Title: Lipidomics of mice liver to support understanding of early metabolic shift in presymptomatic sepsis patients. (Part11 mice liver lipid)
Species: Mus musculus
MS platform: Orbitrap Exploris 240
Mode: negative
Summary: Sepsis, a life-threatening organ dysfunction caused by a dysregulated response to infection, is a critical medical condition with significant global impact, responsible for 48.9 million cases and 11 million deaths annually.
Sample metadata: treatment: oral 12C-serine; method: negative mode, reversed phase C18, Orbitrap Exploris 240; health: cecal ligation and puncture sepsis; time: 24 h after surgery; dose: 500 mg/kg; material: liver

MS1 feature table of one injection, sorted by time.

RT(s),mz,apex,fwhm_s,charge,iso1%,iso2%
227,578.141,1.3e5,5,-,-,-
227,568.112,1.2e5,4,-,-,-
227,570.109,8.2e4,4,1,39,-
230,791.487,6.9e4,4,1,58,-
232,755.115,1.4e5,4,1,61,46
234,492.109,6.6e4,56,-,-,-
234,494.106,6.0e4,55,1,30,39
235,261.892,6.9e4,13,-,-,-
235,841.502,1.7e5,4,1,63,18
236,715.125,6.0e4,5,1,70,66
238,602.446,1.0e5,5,1,51,-
238,560.435,9.9e4,5,1,31,-
240,444.106,3.1e5,5,1,20,93
240,384.196,1.1e5,5,1,17,-
240,425.170,9.7e4,5,1,34,-
240,448.099,8.7e4,5,-,-,-
240,537.268,6.1e4,4,1,40,-
241,495.221,2.1e5,5,1,28,-
241,412.192,2.0e5,5,1,30,-
241,402.163,1.4e5,4,1,28,42
241,445.238,1.2e5,4,1,22,-
241,383.189,2.0e5,5,-,-,-
241,721.127,1.1e5,4,1,65,76
241,454.134,8.0e4,5,1,26,58
241,421.226,5.9e4,57,-,-,-
242,755.115,1.1e5,5,1,61,44
242,1015.448,6.3e4,3,-,-,-
243,885.489,1.5e5,4,1,55,-
243,947.459,7.5e4,4,1,55,-
245,855.502,1.3e5,4,1,42,-
245,263.889,6.3e4,8,-,-,-
245,510.197,9.7e4,4,-,-,-
245,548.171,9.2e4,4,1,19,27
245,607.328,6.9e4,56,-,-,-
245,501.302,6.5e4,5,-,-,-
246,546.174,9.5e4,4,-,-,-
246,808.036,7.4e4,6,1,47,75
246,512.194,6.7e4,4,-,-,-
247,764.550,1.6e5,4,1,59,-
247,818.066,8.4e4,5,1,53,77
249,207.837,2.0e5,41,-,-,-
249,748.052,1.6e5,4,1,62,97
249,758.080,6.7e4,3,1,72,87
251,743.487,8.4e4,5,-,-,-
253,604.461,1.3e5,5,1,43,-
255,800.142,1.1e5,5,1,82,-
255,209.834,6.4e4,41,-,-,-
255,219.845,3.2e5,59,-,-,-
256,793.502,2.3e5,5,1,49,18
259,616.461,6.0e4,5,1,48,-
260,671.099,1.5e5,6,1,55,54
261,819.517,7.4e4,4,1,56,-
262,905.113,2.3e5,7,1,81,61
263,914.009,8.7e4,6,1,68,108
263,229.920,7.4e4,55,-,-,-
263,877.119,6.0e4,5,1,51,60
263,831.113,1.3e5,5,1,67,52
263,803.104,6.7e4,5,1,79,-
263,908.112,6.2e4,7,1,73,-
264,800.143,1.0e5,5,1,70,44
264,837.490,8.1e4,4,1,53,-
265,855.502,7.9e4,5,1,52,-
265,727.101,3.2e5,5,1,55,48
265,774.021,1.9e5,5,1,67,68
265,769.148,8.3e4,5,1,56,37
265,815.973,8.0e4,3,1,47,-
265,201.071,6.8e4,9,-,-,-
266,767.988,1.6e5,5,1,35,20
266,755.962,1.4e5,3,1,37,52
266,753.964,8.7e4,5,1,49,-
266,813.974,6.6e4,3,1,66,-
266,593.122,6.0e4,5,1,58,58
267,695.130,9.7e4,5,1,63,38
269,574.451,1.7e5,5,1,36,-
269,346.177,1.1e5,5,1,14,-
273,831.502,1.1e5,5,-,-,-
277,217.866,7.2e4,57,-,-,-
277,829.133,6.2e4,6,1,57,60
278,618.477,1.7e5,5,1,43,-
278,616.462,6.1e4,5,1,32,-
279,574.451,1.0e5,4,1,33,-
279,215.868,1.2e5,43,-,-,-
279,855.502,1.2e5,5,1,62,-
279,255.822,1.1e5,42,-,-,-
280,881.518,3.0e5,5,1,55,16
281,228.846,6.5e4,38,-,-,-
281,734.476,7.6e4,5,1,59,-
282,486.881,9.9e4,3,-,-,-
283,278.907,9.1e4,4,-,-,-
283,849.161,1.7e5,5,-,-,-
283,644.850,1.1e5,10,-,-,-
284,917.167,3.0e5,6,1,70,-
284,879.156,2.1e5,6,-,-,-
284,201.071,1.6e5,6,-,-,-
284,928.073,1.4e5,5,1,92,100
284,932.075,1.0e5,5,-,-,-
284,916.169,9.9e4,5,-,-,-
284,915.188,9.7e4,6,-,-,-
284,889.174,9.1e4,6,-,-,-
284,586.821,8.9e4,7,-,-,-
284,297.047,8.2e4,6,-,-,-
284,910.060,6.7e4,6,-,-,-
284,310.931,3.3e5,160,-,-,-
284,846.166,2.1e5,5,-,-,-
284,203.074,1.9e5,6,-,-,-
284,872.544,1.8e5,6,1,68,-
284,890.172,1.1e5,6,1,69,-
284,430.859,1.0e5,62,-,-,-
284,706.820,1.0e5,8,-,-,-
284,927.140,8.6e4,5,-,-,-
284,316.887,8.4e4,13,-,-,-
284,965.191,7.6e4,6,-,-,-
284,227.495,7.0e4,7,-,-,-
284,560.819,6.4e4,10,-,-,-
284,460.875,6.2e4,9,-,-,-
285,941.146,3.3e5,5,1,60,54
285,829.192,2.9e5,3,1,47,62
285,224.028,2.7e5,5,-,-,-
285,886.134,2.6e5,6,1,81,80
285,847.162,2.4e5,6,-,-,-
285,225.025,2.2e5,4,-,-,-
285,848.162,2.2e5,5,-,-,-
285,871.183,1.5e5,5,-,-,-
285,872.184,1.4e5,5,-,-,-
285,446.905,1.3e5,8,-,-,-
285,320.886,1.2e5,5,-,-,-
285,319.889,7.0e4,5,-,-,-
286,918.031,3.1e5,5,1,76,-
286,944.066,2.9e5,6,1,55,44
286,942.068,2.6e5,6,1,71,-
286,919.166,2.1e5,6,1,41,-
286,880.059,2.1e5,5,1,55,-
286,845.164,2.0e5,6,-,-,-
286,916.088,1.6e5,5,1,85,-
286,931.075,1.4e5,5,-,-,-
286,915.088,1.3e5,5,-,-,-
286,232.915,9.6e4,122,-,-,-
286,944.147,8.3e4,5,-,-,-
287,368.889,7.8e4,34,-,-,-
287,362.873,7.4e4,9,-,-,-
288,618.477,2.7e5,5,1,39,-
290,695.130,8.6e4,6,1,46,42
292,407.295,8.8e4,5,1,33,-
293,352.854,1.0e5,5,-,-,-
293,225.897,9.4e4,3,-,-,-
293,200.859,6.4e4,4,-,-,-
294,916.007,2.1e5,5,1,59,51
294,914.009,1.7e5,5,1,81,-
294,877.114,9.1e4,5,-,-,-
294,779.116,8.9e4,5,1,51,86
294,878.117,8.6e4,5,1,83,43
294,743.487,7.9e4,6,1,49,-
294,924.038,7.5e4,5,1,84,98
294,857.131,6.3e4,5,1,80,64
296,905.978,6.2e4,5,-,-,-
298,798.529,2.3e5,8,1,46,13
300,228.846,6.7e4,36,-,-,-
300,566.442,6.0e4,5,1,42,-
300,922.560,5.9e4,6,1,58,-
302,848.544,3.3e5,7,1,54,17
304,719.534,6.2e4,6,1,42,-
308,714.055,2.1e5,5,1,41,56
308,704.026,2.1e5,5,1,51,99
308,708.021,1.0e5,5,1,37,-
308,296.882,6.0e4,46,-,-,-
308,795.517,1.4e5,5,1,60,-
309,667.135,2.0e5,5,1,61,37
309,837.489,6.2e4,7,1,61,-
310,822.530,1.4e5,8,1,56,-
310,409.311,1.8e5,6,1,30,-
312,278.908,7.3e4,34,-,-,-
314,954.501,2.2e5,6,-,-,-
314,755.115,6.2e4,5,1,61,-
314,876.506,9.3e4,8,-,-,-
315,1022.489,1.7e5,6,1,55,-
315,814.516,1.6e5,6,1,51,49
315,1090.477,1.0e5,5,-,-,-
315,222.985,6.1e4,10,-,-,-
315,960.518,1.7e5,6,1,51,-
315,955.505,1.3e5,6,1,35,-
315,201.071,1.2e5,7,-,-,-
315,203.082,1.1e5,10,-,-,-
315,841.534,7.3e4,5,-,-,-
315,1084.461,6.4e4,5,-,-,-
316,632.493,2.9e5,6,1,42,-
316,789.144,1.6e5,5,1,54,56
316,588.467,1.6e5,6,1,48,-
316,832.113,1.2e5,4,1,61,58
316,218.817,6.4e4,18,-,-,-
317,888.061,3.2e5,3,1,56,49
317,203.087,2.4e5,8,-,-,-
317,868.004,2.2e5,3,1,56,94
317,239.949,1.4e5,3,-,-,-
317,710.476,1.3e5,5,1,35,-
317,203.074,9.8e4,8,-,-,-
317,322.887,8.8e4,7,-,-,-
317,299.866,7.4e4,37,-,-,-
317,297.869,6.1e4,69,-,-,-
317,802.121,1.8e5,5,1,70,48
317,257.819,1.6e5,72,-,-,-
317,745.550,1.1e5,6,-,-,-
317,831.112,1.1e5,6,-,-,-
317,833.035,9.5e4,5,1,72,89
318,783.112,2.9e5,6,1,46,-
318,212.947,6.7e4,9,-,-,-
318,749.135,6.1e4,5,-,-,-
319,896.466,1.2e5,7,1,55,-
319,362.934,5.9e4,17,-,-,-
319,828.479,3.1e5,5,1,50,-
319,916.531,2.1e5,7,1,52,-
319,890.450,1.9e5,7,1,54,-
319,907.535,1.4e5,5,1,51,-
319,958.436,1.2e5,6,-,-,-
319,839.508,9.5e4,5,1,71,-
319,984.519,7.1e4,6,-,-,-
319,864.455,6.6e4,3,-,-,-
320,978.502,1.2e5,7,-,-,-
320,1046.490,8.8e4,8,1,34,-
320,1026.423,8.4e4,5,1,44,-
320,838.516,7.0e4,4,-,-,-
321,249.978,3.1e5,3,-,-,-
321,235.926,2.3e5,3,-,-,-
321,217.866,1.4e5,20,-,-,-
321,212.911,1.4e5,4,-,-,-
321,303.939,7.8e4,29,-,-,-
321,221.889,6.6e4,15,-,-,-
321,229.921,1.4e5,9,-,-,-
321,219.892,7.0e4,17,-,-,-
322,313.968,7.8e4,5,-,-,-
322,271.921,6.2e4,13,-,-,-
323,255.822,1.4e5,78,-,-,-
323,893.155,1.4e5,5,-,-,-
323,894.156,1.3e5,6,1,86,47
323,785.180,8.0e4,6,1,57,58
323,956.151,5.9e4,6,1,71,60
324,824.068,3.0e5,4,1,57,46
324,205.840,2.7e5,40,-,-,-
324,207.837,2.6e5,40,-,-,-
324,822.070,2.6e5,5,1,71,-
324,832.099,1.9e5,5,1,72,75
324,225.897,1.5e5,3,-,-,-
324,814.041,1.1e5,3,1,37,48
324,209.834,1.1e5,39,-,-,-
324,220.814,8.0e4,7,-,-,-
324,1010.129,7.9e4,5,1,50,-
324,361.889,7.6e4,5,-,-,-
324,812.042,6.6e4,4,1,54,-
324,429.877,5.9e4,9,-,-,-
325,1009.132,7.0e4,7,-,-,-
329,832.513,2.5e5,8,1,65,-
329,1207.404,1.1e5,5,1,54,-
329,971.497,8.0e4,7,-,-,-
330,1055.462,3.6e5,7,1,53,18
330,798.528,1.5e5,7,1,38,-
330,977.463,1.5e5,5,1,49,26
330,942.491,1.1e5,5,1,55,-
330,1071.431,1.1e5,6,1,56,-
330,1139.417,9.0e4,7,1,69,-
330,1009.465,9.0e4,6,1,65,-
330,1045.434,8.8e4,6,1,62,65
330,1191.434,7.2e4,7,-,-,-
331,973.487,2.0e5,5,1,56,-
331,915.476,1.9e5,7,1,60,46
331,1123.448,1.6e5,5,1,51,28
331,955.485,1.6e5,7,1,54,-
331,1061.479,1.3e5,5,1,45,-
331,203.074,1.2e5,5,-,-,-
331,734.476,9.0e4,5,1,65,-
331,945.491,6.5e4,5,-,-,-
331,249.978,3.4e5,3,-,-,-
331,235.926,3.3e5,3,-,-,-
331,239.949,2.6e5,3,-,-,-
331,878.032,2.4e5,5,1,53,105
331,889.061,2.1e5,2,1,51,-
331,888.061,2.1e5,3,-,-,-
331,217.866,2.0e5,3,-,-,-
331,225.897,1.7e5,3,-,-,-
331,512.166,1.3e5,4,-,-,-
331,1002.441,1.1e5,4,-,-,-
331,299.919,9.4e4,4,-,-,-
331,225.799,8.4e4,7,-,-,-
331,999.447,7.9e4,5,1,72,-
332,857.132,3.3e5,5,1,71,-
332,781.113,2.1e5,5,1,40,35
332,806.135,1.9e5,5,1,79,61
332,941.479,1.1e5,6,-,-,-
332,983.463,8.2e4,6,1,56,55
332,1077.452,6.3e4,7,1,70,-
333,779.115,1.7e5,7,1,66,-
333,790.503,6.2e4,5,-,-,-
336,804.479,2.6e5,11,1,56,-
336,872.467,1.0e5,11,-,-,-
336,1002.426,6.4e4,12,-,-,-
337,866.449,1.6e5,12,1,54,-
337,812.545,5.9e4,6,1,48,-
338,223.840,7.7e4,32,-,-,-
338,932.520,6.3e4,7,1,81,71
338,958.522,5.9e4,7,1,96,-
338,1009.135,1.3e5,6,1,76,-
338,492.109,1.2e5,56,-,-,-
338,1007.148,1.1e5,7,1,75,-
338,818.555,8.8e4,5,-,-,-
338,866.532,7.9e4,7,-,-,-
338,1140.493,7.7e4,8,-,-,-
338,851.563,5.9e4,6,-,-,-
338,602.482,5.9e4,6,-,-,-
339,1004.521,2.5e5,7,1,52,19
339,1010.536,1.6e5,7,1,62,29
339,1072.507,1.4e5,7,1,71,-
339,956.150,9.0e4,7,1,74,78
339,259.816,6.7e4,56,-,-,-
339,1009.477,6.0e4,7,1,100,-
339,297.003,5.9e4,10,-,-,-
340,306.937,1.4e5,13,-,-,-
340,201.071,1.0e5,7,-,-,-
340,535.288,7.4e4,13,-,-,-
340,1097.445,6.4e4,7,-,-,-
340,391.031,6.2e4,16,-,-,-
340,967.496,6.2e4,7,-,-,-
340,494.245,3.1e5,11,1,23,-
340,203.087,2.3e5,8,-,-,-
340,1019.508,2.2e5,7,1,61,31
340,864.531,2.0e5,7,1,42,-
340,803.107,1.1e5,6,-,-,-
340,465.247,1.0e5,9,-,-,-
340,804.106,9.9e4,9,-,-,-
340,805.105,8.8e4,5,-,-,-
340,1165.430,7.7e4,6,-,-,-
340,492.362,7.5e4,3,-,-,-
340,997.510,6.7e4,6,-,-,-
340,265.850,6.6e4,15,-,-,-
340,970.495,6.2e4,7,-,-,-
340,929.132,6.0e4,5,-,-,-
340,1078.458,5.9e4,6,-,-,-
340,460.104,5.9e4,12,-,-,-
341,999.503,1.6e5,6,1,67,-
341,941.492,1.5e5,5,1,37,35
341,934.437,1.3e5,11,1,52,-
341,1149.463,1.3e5,5,1,53,-
341,491.359,1.3e5,7,-,-,-
341,981.502,1.2e5,6,1,51,-
341,565.281,1.2e5,26,-,-,-
341,949.489,8.6e4,5,1,53,-
341,968.506,8.1e4,7,-,-,-
341,467.190,8.0e4,7,-,-,-
341,348.984,8.0e4,10,-,-,-
341,543.224,7.9e4,9,-,-,-
341,971.505,7.8e4,4,-,-,-
341,1099.450,7.7e4,6,-,-,-
341,1233.420,6.8e4,5,-,-,-
341,985.463,6.5e4,3,-,-,-
341,318.023,6.2e4,7,-,-,-
341,1087.495,5.9e4,7,1,106,94
342,1081.478,2.6e5,7,1,63,-
342,502.137,1.9e5,13,-,-,-
342,890.450,1.7e5,7,1,45,-
342,1031.463,1.2e5,7,1,89,-
342,896.467,1.1e5,6,1,40,50
342,1003.481,8.9e4,7,-,-,-
342,944.553,7.4e4,9,-,-,-
342,901.505,3.1e5,6,1,58,21
342,743.139,2.0e5,5,-,-,-
342,963.476,1.9e5,7,1,62,23
342,969.494,1.2e5,7,-,-,-
342,958.437,9.7e4,7,1,63,-
342,931.487,8.4e4,3,-,-,-
342,212.947,7.5e4,9,-,-,-
342,954.504,7.4e4,5,-,-,-
342,324.942,6.6e4,12,-,-,-
342,917.478,5.9e4,6,-,-,-
343,828.479,2.7e5,7,1,59,-
343,810.508,2.1e5,7,1,66,-
343,892.531,1.5e5,7,1,61,-
343,1022.492,8.4e4,9,1,62,-
343,507.294,8.4e4,8,-,-,-
343,857.131,7.6e4,4,-,-,-
344,848.039,7.3e4,3,-,-,-
344,863.164,6.5e4,6,-,-,-
344,850.040,6.0e4,2,-,-,-
344,829.115,2.1e5,5,1,59,68
344,842.515,7.9e4,9,1,53,-
344,817.157,6.4e4,4,-,-,-
344,874.161,5.9e4,7,-,-,-
346,205.840,2.3e5,23,-,-,-
347,848.544,3.3e5,7,1,48,-
348,808.513,2.6e5,10,1,47,-
349,1009.125,2.2e5,7,1,83,77
349,1007.148,1.0e5,10,1,99,-
349,931.130,6.4e4,8,1,76,60
350,893.155,2.9e5,7,1,83,70
350,207.837,2.2e5,22,-,-,-
350,303.939,6.0e4,22,-,-,-
350,733.550,1.5e5,8,1,46,12
352,769.148,1.9e5,6,-,-,-
352,770.149,1.5e5,5,1,62,25
352,995.508,1.1e5,6,1,50,-
353,927.522,3.2e5,6,1,47,16
354,758.497,1.7e5,5,1,38,-
354,989.493,1.7e5,6,1,59,-
354,1057.478,1.1e5,8,1,77,-
